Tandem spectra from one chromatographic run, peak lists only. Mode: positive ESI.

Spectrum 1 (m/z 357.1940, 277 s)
ms2 <- data.frame(productMz = c(105.0381, 109.0680, 119.0530, 135.0159, 157.0755, 357.1935),
  intensity = c(463, 493, 469, 1188, 414, 10000))

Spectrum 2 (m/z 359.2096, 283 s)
ms2 <- data.frame(productMz = c(120.9989, 129.0435, 223.0068, 301.0587, 315.0720, 326.0682, 329.0535, 330.0582, 343.0697, 344.0820, 357.1937),
  intensity = c(939, 557, 565, 2100, 649, 1107, 10000, 1664, 511, 1412, 626))

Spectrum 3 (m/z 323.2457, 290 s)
ms2 <- data.frame(productMz = c(81.0331, 93.0357, 95.0520, 105.0393, 107.0525, 109.0683, 119.0537, 121.0714, 123.0864, 135.0886, 147.0885, 149.1064, 150.1114, 163.1243, 175.1262, 177.1389, 277.2382, 278.2377),
  intensity = c(1652, 1595, 4248, 1119, 3386, 2651, 1099, 3855, 2239, 9160, 1252, 10000, 1197, 2666, 1665, 2141, 4871, 1190))

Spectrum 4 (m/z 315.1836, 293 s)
ms2 <- data.frame(productMz = c(131.0569, 145.0376, 147.0539, 171.0567, 187.0894, 188.0930, 199.0907, 209.1122, 213.1079, 227.1234, 315.1830),
  intensity = c(506, 651, 707, 1351, 10000, 1427, 1476, 555, 1630, 695, 1554))

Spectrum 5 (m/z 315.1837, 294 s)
ms2 <- data.frame(productMz = c(131.0565, 145.0379, 147.0538, 157.0400, 171.0565, 187.0894, 188.0933, 199.0912, 209.1115, 213.1077, 227.1244, 315.1835),
  intensity = c(682, 818, 782, 694, 1552, 10000, 1001, 1459, 611, 1465, 714, 1042))

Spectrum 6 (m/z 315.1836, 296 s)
ms2 <- data.frame(productMz = c(131.0561, 145.0374, 147.0541, 157.0395, 171.0567, 173.0727, 187.0896, 188.0933, 199.0908, 209.1123, 213.1080, 227.1237, 269.1744, 315.1830),
  intensity = c(588, 1048, 963, 770, 1388, 490, 10000, 1279, 1479, 623, 1523, 900, 409, 1163))

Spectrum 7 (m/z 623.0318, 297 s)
ms2 <- data.frame(productMz = c(269.9224, 287.9337, 289.9302, 311.9358, 331.9429, 351.9489, 353.9466, 393.9626, 413.9703, 415.9659, 455.9825, 457.9781, 475.9880, 477.9855, 540.0040, 541.0055, 558.0146, 623.0321),
  intensity = c(489, 524, 666, 482, 1059, 793, 507, 1867, 1433, 1466, 1819, 602, 2130, 3539, 8768, 1195, 2994, 10000))

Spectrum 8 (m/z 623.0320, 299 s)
ms2 <- data.frame(productMz = c(287.9344, 289.9283, 291.9255, 329.9480, 331.9427, 351.9503, 393.9626, 413.9702, 415.9655, 455.9817, 457.9792, 475.9892, 477.9851, 478.9865, 540.0038, 541.0065, 558.0154, 623.0318),
  intensity = c(410, 683, 446, 456, 1185, 915, 2326, 1449, 1301, 2019, 560, 2181, 3482, 413, 9228, 1065, 2712, 10000))

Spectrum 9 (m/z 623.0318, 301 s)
ms2 <- data.frame(productMz = c(269.9231, 289.9299, 331.9422, 333.9387, 351.9506, 353.9444, 393.9633, 395.9582, 413.9705, 415.9655, 455.9816, 457.9786, 475.9897, 477.9841, 540.0039, 541.0067, 558.0153, 623.0324),
  intensity = c(407, 636, 984, 389, 772, 406, 2012, 393, 1250, 1098, 1748, 759, 1981, 3426, 8896, 1039, 2943, 10000))

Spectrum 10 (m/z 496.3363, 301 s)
ms2 <- data.frame(productMz = c(104.0742, 124.9702, 184.0505, 185.0539, 313.2618, 478.3239, 493.3290, 494.3288, 496.3341),
  intensity = c(2063, 731, 10000, 806, 806, 659, 547, 410, 1613))

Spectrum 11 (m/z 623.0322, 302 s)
ms2 <- data.frame(productMz = c(289.9300, 291.9247, 331.9429, 351.9503, 353.9442, 373.9563, 393.9632, 413.9706, 415.9644, 455.9810, 457.9789, 475.9892, 477.9853, 540.0035, 541.0052, 558.0146, 559.0182, 623.0320),
  intensity = c(584, 486, 980, 823, 464, 397, 2115, 1406, 1339, 1657, 545, 2237, 3492, 9077, 907, 2773, 399, 10000))

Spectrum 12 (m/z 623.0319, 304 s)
ms2 <- data.frame(productMz = c(269.9206, 289.9299, 329.9462, 331.9430, 351.9505, 353.9448, 393.9631, 395.9605, 413.9684, 415.9656, 455.9822, 457.9773, 475.9893, 477.9847, 540.0039, 541.0061, 558.0152, 623.0322),
  intensity = c(498, 675, 478, 1225, 794, 479, 2169, 485, 1600, 1287, 2124, 646, 2081, 3648, 9181, 948, 3048, 10000))

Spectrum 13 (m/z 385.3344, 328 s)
ms2 <- data.frame(productMz = c(69.0316, 83.0502, 95.0510, 97.0296, 97.0684, 107.0535, 123.0862, 149.1078, 268.2837, 269.2855, 275.2600, 282.3007, 292.2870, 293.2777, 294.2713, 310.2979, 311.2946, 385.3292),
  intensity = c(663, 540, 1130, 1146, 1523, 941, 644, 779, 10000, 1647, 656, 837, 2102, 922, 594, 5806, 1666, 2102))

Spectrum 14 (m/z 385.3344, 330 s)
ms2 <- data.frame(productMz = c(71.0472, 79.0151, 83.0488, 85.0040, 85.0658, 95.0516, 96.0467, 97.0313, 97.0700, 123.0862, 135.0880, 268.2856, 269.2822, 292.2872, 293.2868, 310.2999, 311.2967, 385.3367),
  intensity = c(991, 727, 892, 941, 867, 892, 2263, 1849, 991, 1362, 1205, 10000, 1296, 4492, 1321, 5723, 2246, 2222))

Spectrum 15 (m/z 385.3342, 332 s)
ms2 <- data.frame(productMz = c(81.0325, 83.0505, 85.0033, 93.0363, 107.0531, 109.0693, 111.0492, 121.0695, 123.0881, 135.0906, 149.1059, 268.2859, 269.2878, 282.3042, 292.2861, 310.2988, 311.2954, 385.3347),
  intensity = c(1682, 1445, 905, 1060, 1089, 1149, 749, 889, 1105, 860, 1141, 10000, 956, 875, 2712, 3127, 2661, 1698))

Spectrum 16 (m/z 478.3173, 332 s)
ms2 <- data.frame(productMz = c(151.0503, 179.0793, 263.1098, 329.1881, 432.2295, 434.2579, 435.2461, 475.3015, 475.3494, 478.3176),
  intensity = c(184, 235, 211, 409, 241, 548, 230, 481, 227, 10000))

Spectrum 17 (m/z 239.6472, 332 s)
ms2 <- data.frame(productMz = c(165.0788, 204.0998, 218.1148, 238.1299),
  intensity = c(1705, 7510, 10000, 1137))

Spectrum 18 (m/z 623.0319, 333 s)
ms2 <- data.frame(productMz = c(269.9222, 289.9296, 290.9132, 331.9424, 351.9494, 353.9468, 373.9567, 393.9621, 413.9689, 415.9648, 455.9822, 457.9775, 475.9901, 477.9854, 540.0035, 541.0074, 558.0151, 623.0311),
  intensity = c(388, 599, 448, 1123, 780, 370, 413, 1834, 1227, 1294, 1719, 631, 1928, 3248, 8458, 914, 2669, 10000))

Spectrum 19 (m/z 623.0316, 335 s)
ms2 <- data.frame(productMz = c(125.9617, 269.9224, 287.9318, 289.9308, 291.9266, 331.9429, 351.9501, 393.9626, 413.9697, 415.9646, 455.9828, 457.9800, 475.9886, 477.9843, 540.0039, 541.0070, 558.0147, 623.0320),
  intensity = c(400, 454, 410, 718, 438, 1206, 725, 1885, 1531, 1374, 1867, 594, 2067, 3742, 9270, 1009, 3033, 10000))

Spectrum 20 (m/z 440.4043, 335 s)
ms2 <- data.frame(productMz = c(121.0696, 123.0906, 135.0901, 189.1075, 283.2505, 284.2542, 300.2772, 340.3107, 341.3138, 427.3516, 440.4012),
  intensity = c(696, 503, 546, 510, 5498, 1421, 1580, 10000, 1019, 510, 3726))

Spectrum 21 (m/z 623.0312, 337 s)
ms2 <- data.frame(productMz = c(289.9292, 331.9420, 333.9374, 351.9507, 353.9439, 393.9630, 413.9693, 415.9651, 455.9825, 457.9783, 475.9888, 477.9840, 540.0038, 541.0063, 545.2162, 558.0134, 605.2383, 623.0316),
  intensity = c(605, 1026, 476, 893, 419, 1947, 1424, 1405, 2012, 525, 2007, 3372, 8886, 1107, 948, 2596, 950, 10000))

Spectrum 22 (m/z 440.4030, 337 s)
ms2 <- data.frame(productMz = c(95.0505, 102.0603, 123.0515, 131.0573, 133.0690, 147.0906, 163.1233, 175.0871, 239.1604, 283.2492, 284.2509, 300.2750, 340.3105, 341.3125, 342.3221, 366.3355, 438.1916, 440.4009),
  intensity = c(582, 952, 664, 507, 465, 671, 595, 739, 780, 5449, 1472, 979, 10000, 2190, 459, 465, 767, 4546))

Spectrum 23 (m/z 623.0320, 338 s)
ms2 <- data.frame(productMz = c(289.9308, 331.9440, 351.9492, 353.9485, 373.9552, 393.9633, 413.9700, 415.9649, 455.9826, 457.9781, 475.9884, 477.9848, 540.0040, 541.0072, 545.2145, 558.0161, 605.2371, 623.0317),
  intensity = c(741, 1036, 1038, 490, 519, 2043, 1529, 1098, 1676, 607, 2196, 3509, 9351, 1096, 478, 3044, 516, 10000))

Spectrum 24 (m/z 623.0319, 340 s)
ms2 <- data.frame(productMz = c(287.9331, 289.9290, 331.9430, 351.9505, 353.9443, 373.9571, 393.9631, 413.9699, 415.9656, 455.9826, 457.9791, 475.9889, 477.9846, 540.0040, 541.0063, 558.0144, 605.2373, 623.0322),
  intensity = c(479, 683, 1026, 943, 421, 439, 2014, 1446, 1337, 1778, 644, 1721, 3407, 8620, 1086, 2777, 442, 10000))

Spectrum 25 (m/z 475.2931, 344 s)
ms2 <- data.frame(productMz = c(107.0518, 137.0326, 147.0520, 147.0892, 155.0417, 217.0966, 251.0304, 252.0343, 307.0972, 308.1009, 363.1624, 364.1670, 365.1690, 371.2172, 385.3368, 413.3319, 419.2262, 473.3052),
  intensity = c(803, 487, 453, 1029, 686, 466, 9932, 1721, 10000, 2058, 8950, 988, 652, 844, 515, 453, 665, 480))

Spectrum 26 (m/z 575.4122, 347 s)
ms2 <- data.frame(productMz = c(121.0707, 135.0896, 173.1104, 263.1111, 265.0858, 331.2131, 397.3389, 398.3410, 541.2888, 542.2912, 572.0299, 573.3467, 575.4119),
  intensity = c(817, 601, 616, 668, 631, 497, 7422, 1129, 1782, 1017, 839, 1129, 10000))

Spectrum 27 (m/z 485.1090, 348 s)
ms2 <- data.frame(productMz = c(225.0285, 301.0481, 384.3243, 437.2559, 469.3245, 483.3033, 485.1062),
  intensity = c(896, 1356, 1498, 1168, 1050, 1804, 10000))

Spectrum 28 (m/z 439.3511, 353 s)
ms2 <- data.frame(productMz = c(95.0513, 107.0533, 109.0698, 119.0545, 121.0712, 133.0728, 135.0883, 147.0902, 149.1062, 161.1062, 163.1234, 189.1419, 191.1574, 192.1605, 201.1435, 203.1588, 204.1628, 205.1744),
  intensity = c(1110, 961, 933, 2218, 2007, 1797, 1508, 1538, 2013, 870, 1316, 4575, 4968, 1007, 1556, 10000, 1675, 2004))

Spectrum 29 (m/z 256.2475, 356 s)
ms2 <- data.frame(productMz = c(83.0484, 102.0587, 125.0673, 256.2471),
  intensity = c(511, 1036, 385, 10000))

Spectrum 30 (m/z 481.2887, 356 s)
ms2 <- data.frame(productMz = c(355.2148, 356.2190, 357.2166, 383.3206, 479.3417, 481.2882),
  intensity = c(4736, 977, 198, 418, 248, 10000))

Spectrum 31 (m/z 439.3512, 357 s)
ms2 <- data.frame(productMz = c(95.0516, 109.0694, 119.0553, 121.0695, 123.0868, 133.0719, 135.0888, 147.0898, 149.1061, 161.1086, 163.1254, 189.1414, 191.1576, 201.1453, 203.1588, 204.1627, 205.1748, 437.1859),
  intensity = c(842, 1044, 1059, 1305, 994, 1421, 1613, 1292, 1980, 1048, 1313, 3828, 5356, 949, 10000, 2073, 1804, 953))

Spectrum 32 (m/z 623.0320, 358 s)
ms2 <- data.frame(productMz = c(289.9292, 331.9429, 351.9500, 393.9633, 413.9704, 415.9659, 455.9822, 457.9784, 475.9893, 477.9850, 478.9821, 521.2537, 538.2549, 540.0042, 541.0057, 558.0154, 565.2423, 623.0319),
  intensity = c(618, 1014, 776, 2064, 1375, 1196, 2004, 609, 2127, 3697, 500, 461, 1012, 9199, 1033, 3003, 800, 10000))

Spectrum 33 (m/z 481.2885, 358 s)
ms2 <- data.frame(productMz = c(140.0436, 168.0411, 355.2147, 356.2174, 373.2238, 383.3211, 481.2878),
  intensity = c(229, 223, 5029, 756, 284, 531, 10000))

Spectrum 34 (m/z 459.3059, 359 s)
ms2 <- data.frame(productMz = c(93.0357, 95.0513, 121.0699, 135.0869, 147.0899, 149.1057, 161.0712, 165.0664, 173.0715, 177.0676, 185.1098, 191.0863, 203.1613, 219.1884, 245.1368, 315.2207, 316.2252, 457.3438),
  intensity = c(1344, 1344, 1068, 1404, 1143, 5757, 1165, 1636, 1262, 1262, 1061, 2927, 1053, 1837, 1389, 3794, 1367, 10000))

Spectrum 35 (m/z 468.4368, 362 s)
ms2 <- data.frame(productMz = c(85.0284, 102.0573, 311.2820, 312.2838, 328.3096, 329.3129, 368.3425, 369.3469, 370.3445, 465.3372, 466.3569, 468.4352),
  intensity = c(775, 959, 7881, 1477, 1825, 757, 10000, 3381, 486, 561, 565, 7432))

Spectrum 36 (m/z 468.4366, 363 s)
ms2 <- data.frame(productMz = c(102.0588, 123.0871, 311.2812, 312.2876, 328.3083, 368.3438, 369.3463, 412.3731, 468.4363),
  intensity = c(1191, 576, 5684, 1320, 1056, 10000, 2959, 579, 6147))

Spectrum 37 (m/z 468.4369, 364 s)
ms2 <- data.frame(productMz = c(102.0588, 212.2181, 311.2827, 312.2859, 328.3115, 368.3424, 369.3463, 468.4376),
  intensity = c(1436, 522, 6733, 1785, 1776, 10000, 2793, 5254))

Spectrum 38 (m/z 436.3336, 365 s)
ms2 <- data.frame(productMz = c(235.1543, 280.1774, 433.4046, 436.3345),
  intensity = c(510, 622, 495, 10000))

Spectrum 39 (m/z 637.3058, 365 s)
ms2 <- data.frame(productMz = c(147.0908, 239.0310, 337.0136, 338.0158, 393.0782, 394.0807, 469.1152, 525.1766, 526.1809, 581.2416, 582.2443, 583.2448, 637.3036),
  intensity = c(450, 509, 2598, 478, 3071, 526, 888, 3860, 1428, 10000, 2825, 502, 2830))

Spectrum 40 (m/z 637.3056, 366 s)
ms2 <- data.frame(productMz = c(147.0892, 239.0278, 337.0132, 338.0159, 393.0780, 394.0812, 469.1130, 525.1763, 526.1786, 581.2424, 582.2440, 583.2435, 637.3050),
  intensity = c(977, 491, 2979, 818, 4368, 718, 867, 4412, 1142, 10000, 2949, 503, 2686))

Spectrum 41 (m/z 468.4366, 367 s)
ms2 <- data.frame(productMz = c(95.0513, 102.0563, 311.2824, 312.2867, 328.3069, 329.3141, 368.3428, 369.3456, 370.3484, 465.3119, 468.4355),
  intensity = c(523, 707, 4976, 1118, 1122, 455, 10000, 3035, 425, 425, 4766))

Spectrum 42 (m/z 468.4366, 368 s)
ms2 <- data.frame(productMz = c(102.0596, 123.0489, 123.0873, 145.0745, 311.2826, 312.2869, 328.3063, 329.3126, 343.1838, 368.3430, 369.3480, 370.3511, 413.3869, 465.2866, 468.4365),
  intensity = c(977, 412, 479, 449, 6064, 1862, 1418, 606, 546, 10000, 2681, 831, 418, 582, 3384))

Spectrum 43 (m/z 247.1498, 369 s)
ms2 <- data.frame(productMz = c(107.0274, 124.0573, 125.0594, 148.0597, 149.0649, 165.0903),
  intensity = c(1727, 10000, 810, 2159, 466, 857))

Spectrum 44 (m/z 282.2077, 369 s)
ms2 <- data.frame(productMz = c(134.0679, 135.0699, 210.1067, 211.1145, 282.2078),
  intensity = c(8003, 499, 745, 973, 10000))

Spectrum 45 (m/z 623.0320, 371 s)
ms2 <- data.frame(productMz = c(289.9306, 331.9425, 333.9376, 351.9498, 353.9460, 393.9625, 413.9703, 415.9650, 455.9821, 457.9775, 475.9903, 477.9848, 478.9831, 540.0036, 541.0069, 558.0141, 623.0324),
  intensity = c(399, 917, 383, 622, 436, 1789, 1176, 972, 1491, 437, 1738, 2962, 374, 7977, 949, 2648, 10000))

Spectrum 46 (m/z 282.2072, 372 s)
ms2 <- data.frame(productMz = c(134.0680, 135.0710, 196.0909, 210.1078, 211.1138, 282.2072),
  intensity = c(6484, 849, 263, 1714, 1910, 10000))

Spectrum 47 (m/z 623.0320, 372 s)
ms2 <- data.frame(productMz = c(125.9616, 269.9219, 289.9307, 291.9246, 331.9440, 351.9509, 373.9564, 393.9629, 413.9715, 415.9665, 455.9827, 457.9789, 475.9894, 477.9851, 540.0035, 541.0067, 558.0156, 623.0322),
  intensity = c(460, 475, 729, 522, 1276, 801, 475, 2080, 1376, 1169, 1764, 657, 1967, 3593, 9041, 1206, 3224, 10000))

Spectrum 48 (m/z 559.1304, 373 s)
ms2 <- data.frame(productMz = c(73.0098, 81.0319, 177.0302, 223.0451, 225.0379, 227.0207, 245.1314, 286.9950, 287.9953, 299.0516, 301.0482, 355.0573, 356.0585, 357.0557, 358.0579, 556.4002, 557.4268, 559.1288),
  intensity = c(274, 300, 277, 658, 787, 599, 327, 511, 292, 335, 475, 419, 325, 792, 404, 300, 353, 10000))

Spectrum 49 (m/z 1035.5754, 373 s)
ms2 <- data.frame(productMz = c(259.1537, 260.1582, 341.1119, 489.2082, 545.2707, 561.2680, 693.3647, 694.3668, 709.3525, 936.5745, 937.5860, 969.5802, 970.5846, 971.5817, 1002.5768, 1003.5800, 1004.5800, 1035.5737),
  intensity = c(2664, 1248, 1348, 1691, 1210, 2245, 1710, 1466, 1759, 1138, 1118, 2927, 2932, 1271, 6772, 4351, 1676, 10000))

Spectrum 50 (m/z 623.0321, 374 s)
ms2 <- data.frame(productMz = c(289.9292, 329.9455, 331.9420, 351.9496, 353.9463, 373.9556, 393.9628, 395.9577, 413.9709, 415.9654, 455.9826, 457.9761, 475.9900, 477.9854, 540.0038, 541.0052, 558.0148, 623.0322),
  intensity = c(593, 419, 1240, 821, 520, 448, 2105, 419, 1418, 1474, 1747, 621, 2185, 3320, 9550, 1097, 2855, 10000))

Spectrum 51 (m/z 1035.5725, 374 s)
ms2 <- data.frame(productMz = c(259.1527, 449.1728, 489.2076, 561.2617, 676.3534, 693.3659, 694.3613, 710.3694, 733.4375, 936.5807, 937.5767, 969.5768, 970.5781, 971.5938, 1002.5721, 1003.5823, 1004.5768, 1035.5710),
  intensity = c(2791, 1144, 1919, 2397, 1124, 1118, 1124, 1078, 1053, 1537, 1063, 4478, 3113, 1713, 7012, 4766, 1572, 10000))

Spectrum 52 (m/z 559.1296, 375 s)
ms2 <- data.frame(productMz = c(125.0662, 223.0430, 224.0446, 225.0387, 227.0199, 284.9959, 286.9944, 299.0471, 301.0478, 355.0623, 357.0576, 358.0616, 519.2971, 520.3068, 556.4113, 557.3510, 557.4304, 559.1305),
  intensity = c(225, 266, 329, 351, 288, 327, 279, 358, 671, 360, 953, 264, 387, 651, 315, 284, 236, 10000))

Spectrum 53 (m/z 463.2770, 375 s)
ms2 <- data.frame(productMz = c(135.0873, 165.0652, 355.2140, 356.2174, 463.2769),
  intensity = c(153, 169, 3462, 911, 10000))

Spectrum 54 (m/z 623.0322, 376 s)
ms2 <- data.frame(productMz = c(269.9214, 287.9336, 289.9287, 331.9421, 351.9491, 353.9471, 393.9629, 395.9579, 413.9688, 415.9651, 455.9818, 457.9788, 475.9881, 477.9839, 540.0034, 541.0078, 558.0150, 623.0317),
  intensity = c(477, 389, 532, 1103, 839, 489, 2065, 396, 1204, 1036, 1807, 488, 1818, 3291, 8301, 905, 2693, 10000))

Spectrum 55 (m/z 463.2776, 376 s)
ms2 <- data.frame(productMz = c(123.0860, 131.0163, 161.1077, 225.0216, 355.2145, 356.2174, 357.2223, 373.2206, 461.3536, 463.2761),
  intensity = c(145, 138, 147, 154, 3049, 1028, 126, 193, 177, 10000))

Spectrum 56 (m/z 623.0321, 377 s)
ms2 <- data.frame(productMz = c(125.9616, 289.9305, 291.9258, 331.9423, 351.9506, 353.9460, 373.9557, 393.9622, 413.9692, 415.9656, 455.9828, 457.9797, 475.9911, 477.9852, 540.0042, 541.0067, 558.0143, 623.0315),
  intensity = c(495, 800, 503, 1278, 836, 628, 436, 2036, 1320, 1262, 2202, 587, 1878, 3705, 8873, 1047, 2892, 10000))

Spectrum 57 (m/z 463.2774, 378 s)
ms2 <- data.frame(productMz = c(121.0706, 131.0204, 140.0471, 145.0750, 149.1053, 163.1225, 355.2137, 356.2177, 463.2772),
  intensity = c(196, 235, 175, 234, 235, 171, 4250, 1240, 10000))

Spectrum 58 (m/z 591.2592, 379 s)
ms2 <- data.frame(productMz = c(155.0605, 209.1318, 319.2082, 487.2498, 531.2362, 532.2383, 533.2547, 534.2584, 535.2560, 563.2277, 588.4222, 589.3478, 589.4424, 591.2587),
  intensity = c(146, 163, 197, 288, 3638, 1157, 1627, 694, 146, 146, 212, 154, 1145, 10000))

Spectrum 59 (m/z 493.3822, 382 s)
ms2 <- data.frame(productMz = c(355.2150, 356.2197, 446.3581, 474.3629, 490.3542, 491.3623, 491.3908, 493.3818),
  intensity = c(5146, 1461, 850, 762, 629, 797, 1010, 10000))

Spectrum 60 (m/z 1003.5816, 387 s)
ms2 <- data.frame(productMz = c(259.1541, 260.1569, 443.2307, 459.2324, 515.2566, 529.2733, 693.3637, 694.3768, 733.4300, 734.4344, 937.5842, 938.5915, 939.5881, 970.5802, 971.5848, 972.5917, 973.5837, 1003.5814),
  intensity = c(4097, 1254, 829, 714, 899, 1254, 734, 1135, 1357, 1201, 3171, 2479, 866, 6318, 5610, 1304, 673, 10000))

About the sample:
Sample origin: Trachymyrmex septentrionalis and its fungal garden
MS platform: impact HD
Extract: dichloromethane:methanol 2:1
Latitude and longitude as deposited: 39.78 N, 74.63 W
Material: fungus garden
Study: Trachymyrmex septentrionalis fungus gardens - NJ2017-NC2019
